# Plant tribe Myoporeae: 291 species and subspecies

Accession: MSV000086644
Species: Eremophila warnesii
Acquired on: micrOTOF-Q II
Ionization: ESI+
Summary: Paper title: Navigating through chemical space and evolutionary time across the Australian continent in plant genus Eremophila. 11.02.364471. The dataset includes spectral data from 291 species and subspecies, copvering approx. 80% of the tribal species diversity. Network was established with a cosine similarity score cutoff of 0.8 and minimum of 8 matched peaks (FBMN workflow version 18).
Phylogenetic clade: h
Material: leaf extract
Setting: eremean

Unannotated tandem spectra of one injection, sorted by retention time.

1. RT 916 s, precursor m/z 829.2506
strong (>30%): 165.0540 233.0808 263.0926 397.1287
medium (5-30%): 203.0683 215.0714 234.0854 245.0791 264.0935 379.1161 398.1323 415.1373
weak (<5%): 166.0555 181.0512 217.0835 235.0931 265.1048 367.1221 379.1966 398.2285 399.1313

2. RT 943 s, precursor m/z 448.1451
strong (>30%): 165.0548
medium (5-30%): 166.0582 181.0462 191.0644 203.0714 215.0723 217.0872 233.0827 263.0967 264.0879 383.1116 413.1242
weak (<5%): 168.0421 204.0667 204.1026 219.0717 235.0782 279.0814 280.0715 384.1211 384.1772 395.1108

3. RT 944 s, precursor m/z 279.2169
strong (>30%): 67.0539 81.0705 95.0859 109.1009
medium (5-30%): 68.0561 69.0717 79.0548 82.0710 83.0812 93.0680 96.0934 105.0685 107.0842 121.1029 123.0778 123.1195 135.0784 135.1156 135.1423 137.1281 172.1073 173.1268 173.1582 175.1426 177.1323 205.1527

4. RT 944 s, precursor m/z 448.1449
strong (>30%): 165.0548
medium (5-30%): 166.0532 181.0486 203.0679 215.0649 216.0735 233.0792 383.1263 395.1153 413.1544
weak (<5%): 165.9073 167.0498 217.0869 234.0734 348.1001 384.1142

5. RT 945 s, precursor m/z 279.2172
strong (>30%): 67.0540 81.0701 95.0855
medium (5-30%): 69.0708 79.0539 83.0883 93.0711 107.0844 109.1009 121.1009 123.1183 135.1123
weak (<5%): 68.0566 81.1170 82.0744 83.0483 91.0536 96.0912 99.0782 105.0715 117.0762 123.0849 131.0862 137.1353 145.0995 147.0860 149.0962 163.1050

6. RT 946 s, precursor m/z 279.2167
strong (>30%): 67.0545 81.0697 95.0859
medium (5-30%): 68.0586 79.0544 91.0575 93.0713 107.0863 109.1008 121.1022 123.1168
weak (<5%): 65.0367 69.0711 82.0712 83.0862 85.0687 96.0909 117.0697 119.0847 123.0788 131.0840 133.1004 135.1143 137.1329 149.1300 159.1169 163.1435 173.1299

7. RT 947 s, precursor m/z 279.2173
strong (>30%): 67.0542 81.0698 95.0851
medium (5-30%): 69.0687 79.0540 82.0745 93.0710 107.0864 109.1011 121.0999 123.1160
weak (<5%): 65.0412 68.0586 80.0653 83.0869 85.0657 91.0546 95.1218 96.0906 97.0644 105.0709 119.0858 133.0986 135.1182 137.1329 147.1104 149.1289 173.1337

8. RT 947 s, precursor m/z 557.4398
strong (>30%): 67.0549 95.0857 147.1717 162.1353 187.2182 277.2141 291.2263 297.1769 303.2502 306.2196 311.2426 327.2827 521.4366 522.4332 539.4400 539.5067 540.4539 542.4613

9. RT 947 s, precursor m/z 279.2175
strong (>30%): 67.0545 81.0697 95.0859
medium (5-30%): 69.0710 79.0539 82.0739 93.0705 105.0687 107.0838 109.0999 121.1009 123.1167 131.0840
weak (<5%): 65.0398 68.0574 83.0879 91.0518 96.0901 97.1019 110.1037 123.0829 127.0748 135.1185 145.0997 149.1037 149.1348 151.1434 223.1806

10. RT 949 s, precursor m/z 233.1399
strong (>30%): 121.0648 137.0588 149.0967 162.0681 177.0890
medium (5-30%): 67.0573 69.0683 91.0558 95.0888 105.0819 109.0668 109.1019 122.0643 131.0859 133.0968 135.0831 151.0750 159.0843 163.0725 178.0888

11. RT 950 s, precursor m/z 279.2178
strong (>30%): 67.0544 81.0697 95.0862
medium (5-30%): 68.0569 69.0697 79.0555 93.0698 96.0872 107.0845 109.1021 119.0938 123.1164 135.1199
weak (<5%): 65.0360 82.0734 83.0868 91.0537 94.0738 105.0668 110.1035 121.0986 131.0897 133.0977 137.1312 147.1171 149.1025 149.1349 173.1353

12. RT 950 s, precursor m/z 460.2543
strong (>30%): 191.0694
medium (5-30%): 161.0958 192.0715 217.1587

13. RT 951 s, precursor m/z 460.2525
strong (>30%): 191.0690
medium (5-30%): 123.1136 192.0744 217.1561 285.1480
weak (<5%): 193.0813 241.2450

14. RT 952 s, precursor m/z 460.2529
strong (>30%): 191.0702
medium (5-30%): 192.0698 217.1571
weak (<5%): 161.1016 209.0700 218.1594

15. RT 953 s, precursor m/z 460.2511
strong (>30%): 191.0706
medium (5-30%): 192.0762 209.1267 217.1711
weak (<5%): 191.1676 199.1356

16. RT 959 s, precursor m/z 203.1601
strong (>30%): 91.0544 105.0703 119.0855 133.1010 147.1171
medium (5-30%): 67.0545 69.0690 79.0540 81.0701 93.0691 95.0859 106.0727 107.0849 109.1015 121.1017 131.0865 145.1018 148.1217 161.1325
weak (<5%): 77.0370 117.0689 120.0877 134.1069 135.1167 159.1178 160.1263 173.1303 175.1539

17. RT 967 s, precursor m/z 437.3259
strong (>30%): 201.1612 219.1748
medium (5-30%): 95.0867 105.0663 109.1039 137.0968 145.1019 159.1175 163.1132 175.1472 220.1758
weak (<5%): 99.0747 119.0846 123.0812 131.0898 135.1018 149.0995 161.1368 173.1233 178.1274 191.1907 221.1720 313.2478

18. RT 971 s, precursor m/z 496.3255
strong (>30%): 104.1080 184.0729
medium (5-30%): 86.0979 105.1136 185.0733 217.1537 258.1082 313.2672 478.3339
weak (<5%): 479.3400

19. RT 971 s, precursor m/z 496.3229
strong (>30%): 104.1084 184.0733
medium (5-30%): 86.0922 185.0780 478.3145
weak (<5%): 124.9979

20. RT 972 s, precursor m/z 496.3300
strong (>30%): 104.1073 184.0725
medium (5-30%): 86.0928 105.1078 185.0745 258.1094 478.3225

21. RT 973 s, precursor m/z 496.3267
strong (>30%): 104.1073 184.0752
medium (5-30%): 95.0812 105.1105 166.0619 185.0762 313.2691 436.1819 478.3274 479.3372

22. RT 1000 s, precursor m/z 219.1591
strong (>30%): 121.0655 135.0809
medium (5-30%): 69.0697 77.0411 79.0544 91.0560 93.0754 95.0496 105.0715 107.0848 115.0562 117.0740 121.1003 123.1173 133.0981 136.0831 160.1142 174.1250 176.1147
weak (<5%): 78.0483 81.0771 109.0965 120.0609 136.8925

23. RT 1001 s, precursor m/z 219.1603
strong (>30%): 121.0650 135.0811
medium (5-30%): 91.0551 107.0828 117.0692 122.0684 136.0831
weak (<5%): 69.0758 77.0371 93.0739 95.0836 105.0693 106.0785 109.0616 109.1010 115.0514 116.0566 119.0609 145.1008

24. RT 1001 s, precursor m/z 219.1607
strong (>30%): 121.0643 135.0808
medium (5-30%): 69.0718 91.0547 107.0856 115.0546 117.0702 122.0696 136.0847
weak (<5%): 79.0577 81.0689 92.0586 93.0723 105.0749 109.0969 145.0980 149.0954

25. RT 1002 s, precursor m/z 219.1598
strong (>30%): 121.0647 135.0808
medium (5-30%): 69.0693 91.0541 107.0863 117.0690 122.0698 136.0843
weak (<5%): 77.0382 79.0558 92.0567 93.0699 105.0692 115.0548 149.0951

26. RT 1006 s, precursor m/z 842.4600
strong (>30%): 177.0548 413.2301 430.2596
medium (5-30%): 178.0582 414.2346 431.2621
weak (<5%): 219.1769 432.2782 638.3167

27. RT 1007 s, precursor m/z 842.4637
strong (>30%): 177.0560 413.2325
medium (5-30%): 178.0594 219.1744 414.2328 430.2598 431.2610
weak (<5%): 415.2303

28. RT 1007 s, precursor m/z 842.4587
strong (>30%): 177.0546 413.2330 430.2621
medium (5-30%): 178.0602 219.1751 414.2363 431.2615
weak (<5%): 415.2395 638.3259 638.8181

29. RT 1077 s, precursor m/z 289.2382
strong (>30%): 81.0703 83.0855 93.0687 95.0858 107.0868 109.1011 121.1019
medium (5-30%): 67.0561 69.0706 79.0520 91.0536 97.1050 105.0695 108.0877 110.1052 119.0878 123.1166 133.1022 135.1163 135.1761 137.1266 139.1065 145.0958 147.1194 149.1400 151.1113 159.1150 163.1538

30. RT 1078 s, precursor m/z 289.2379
strong (>30%): 69.0696 81.0682 95.0852 107.0858 109.0994 121.1024
medium (5-30%): 67.0546 79.0528 83.0824 91.0537 93.0713 96.0869 97.0604 97.0998 105.0706 119.0861 123.1149 125.0931 133.1129 135.1133 139.1090 145.0969 147.1182 149.1316 163.1440 175.1466 189.1632 191.1769

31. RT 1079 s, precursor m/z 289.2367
strong (>30%): 81.0687 93.0688 95.0859 107.0861 109.1010 121.1016 135.1171
medium (5-30%): 67.0544 69.0687 70.0756 71.0820 79.0546 83.0895 96.0907 97.1022 105.0683 108.0863 119.0863 122.1064 123.1172 133.0984 147.1146 149.1289 151.1167 161.1299 163.1474
weak (<5%): 82.0753 215.1805

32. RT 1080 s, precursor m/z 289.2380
strong (>30%): 81.0690 93.0702 95.0848 107.0852 109.1015 121.0998
medium (5-30%): 67.0540 69.0693 79.0542 83.0838 91.0528 96.0867 97.1002 105.0713 111.1176 119.0865 122.1083 123.1175 133.0985 135.1150 139.1111 147.1172 149.1376 151.1093 159.1112 159.1307 161.1315 191.1826

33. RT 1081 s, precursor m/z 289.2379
strong (>30%): 81.0688 93.0689 95.0852 107.0868 109.1003 121.1012
medium (5-30%): 67.0521 69.0699 79.0562 83.0862 96.0891 97.0604 105.0689 108.0874 119.0883 123.1169 125.0951 133.0994 135.1191 139.1079 147.1196 149.1326 151.1089 159.1137 161.1333 163.1473 175.1463 189.1747

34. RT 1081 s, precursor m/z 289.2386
strong (>30%): 81.0696 93.0700 95.0855 107.0866 109.1014 121.1005 123.1169
medium (5-30%): 67.0541 69.0690 79.0552 83.0850 91.0545 96.0899 97.0635 97.0957 105.0733 108.0922 123.0794 133.1022 135.1189 139.1120 145.1031 147.1173 149.1322 151.1092 163.1442 173.1277 191.1759

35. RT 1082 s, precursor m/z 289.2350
strong (>30%): 81.0696 93.0698 95.0855 107.0849 109.1013 121.0996
medium (5-30%): 67.0568 69.0716 79.0533 82.0692 83.0873 96.0872 97.0640 105.0706 108.0855 109.0615 119.0835 123.1159 133.1052 135.1178 139.1134 145.1025 149.1327 151.1117 159.1121 163.1492 191.1761 215.1792

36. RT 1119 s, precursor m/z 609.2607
strong (>30%): 609.2615
medium (5-30%): 279.1782
weak (<5%): 191.0147

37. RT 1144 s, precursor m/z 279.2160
strong (>30%): 67.0537 81.0697 95.0855 109.1011
medium (5-30%): 68.0589 69.0843 71.0494 79.0556 82.0700 83.0825 93.0716 96.0920 97.0979 107.0856 110.1053 119.0854 120.0889 123.1142 152.0969 159.1117

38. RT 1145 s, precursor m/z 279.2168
strong (>30%): 67.0543 81.0692 95.0869 109.0996
medium (5-30%): 69.0698 79.0534 82.0735 83.0814 93.0680 96.0912 105.0691 119.0850 121.1006 123.1202 133.1005 135.0828 135.1168 137.1279 147.0799 147.1124 163.1437 201.0414
weak (<5%): 84.0825 110.1027 145.1014 199.1149

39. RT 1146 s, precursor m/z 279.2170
strong (>30%): 67.0537 81.0693 95.0850 109.1010
medium (5-30%): 69.0699 79.0578 93.0694 96.0912 110.1043 119.0920 121.1056 123.1135
weak (<5%): 65.0380 68.0582 82.0749 83.0518 83.0864 97.1000 107.1330 133.0701 135.0775 137.1326 145.1009 175.1067 192.1469

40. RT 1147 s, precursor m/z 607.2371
strong (>30%): 473.2014 547.2220 579.2651

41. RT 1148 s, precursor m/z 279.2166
strong (>30%): 67.0542 81.0695 95.0853 109.1019
medium (5-30%): 65.0391 68.0557 69.0684 79.0542 82.0720 83.0824 93.0692 97.1001 107.0831 110.1033 121.1047 123.1162 135.1143 137.1338
weak (<5%): 73.0588 85.0612 96.0898 97.0693 105.0690 123.0825 131.0868 145.1048 147.1143 199.1110

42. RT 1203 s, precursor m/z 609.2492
strong (>30%): 127.1117 147.1206 591.2503 592.2545

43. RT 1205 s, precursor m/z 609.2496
strong (>30%): 550.2307 591.2550
medium (5-30%): 255.1569 549.3141 552.9535 563.2767 590.5550 592.2591 593.3843

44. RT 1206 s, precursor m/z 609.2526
strong (>30%): 591.2506 593.2584
medium (5-30%): 531.2445 549.2888 550.3563 559.2368 577.2371 578.2513 601.5405

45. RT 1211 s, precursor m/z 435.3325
strong (>30%): 219.1730
medium (5-30%): 67.0513 79.0548 81.0703 82.0692 95.0845 97.1000 105.0712 107.0821 109.1033 121.1015 123.1158 133.0973 135.1135 137.0922 145.0989 161.1315 163.1165 163.1490 175.1470 181.1592 201.1644 202.1632 203.1904 220.1774 237.1863 354.7094 399.3144

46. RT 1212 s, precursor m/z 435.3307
strong (>30%): 219.1739
medium (5-30%): 81.0681 95.0849 107.0846 109.0998 137.0952 145.0996 161.1344 163.1448 175.1481 181.1590 201.1611 220.1754 237.1837
weak (<5%): 83.0834 95.0494 96.0891 109.0647 135.1190 145.1507 146.1577 147.1372 149.1263 181.1915 191.1828 368.2706 399.3225 417.3580

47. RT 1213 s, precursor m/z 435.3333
strong (>30%): 219.1738
medium (5-30%): 67.0539 81.0710 91.0399 95.0890 97.1027 98.1004 105.0685 109.0636 109.1045 121.0634 121.0992 137.0977 145.0989 159.1169 161.1325 163.1499 175.1469 177.1650 179.1315 181.1584 191.1813 201.1629 202.1630 218.9967 220.1795 237.1861 418.4012

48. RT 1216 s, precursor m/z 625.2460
strong (>30%): 521.2509 538.2639 565.2233 566.2465 566.3198 567.2867 596.4551 607.2706 609.2729

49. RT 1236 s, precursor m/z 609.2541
strong (>30%): 591.2471 592.2602 607.2015

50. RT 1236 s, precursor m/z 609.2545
strong (>30%): 591.2565 592.2547
medium (5-30%): 343.1570 531.2408 533.4389 554.7213 578.3516 603.8997

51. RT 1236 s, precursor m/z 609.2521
strong (>30%): 591.2629 592.2810
medium (5-30%): 271.1904 531.2273 549.3593 550.2569 550.3429 551.7452 559.2445 559.3311 592.2307 593.2739
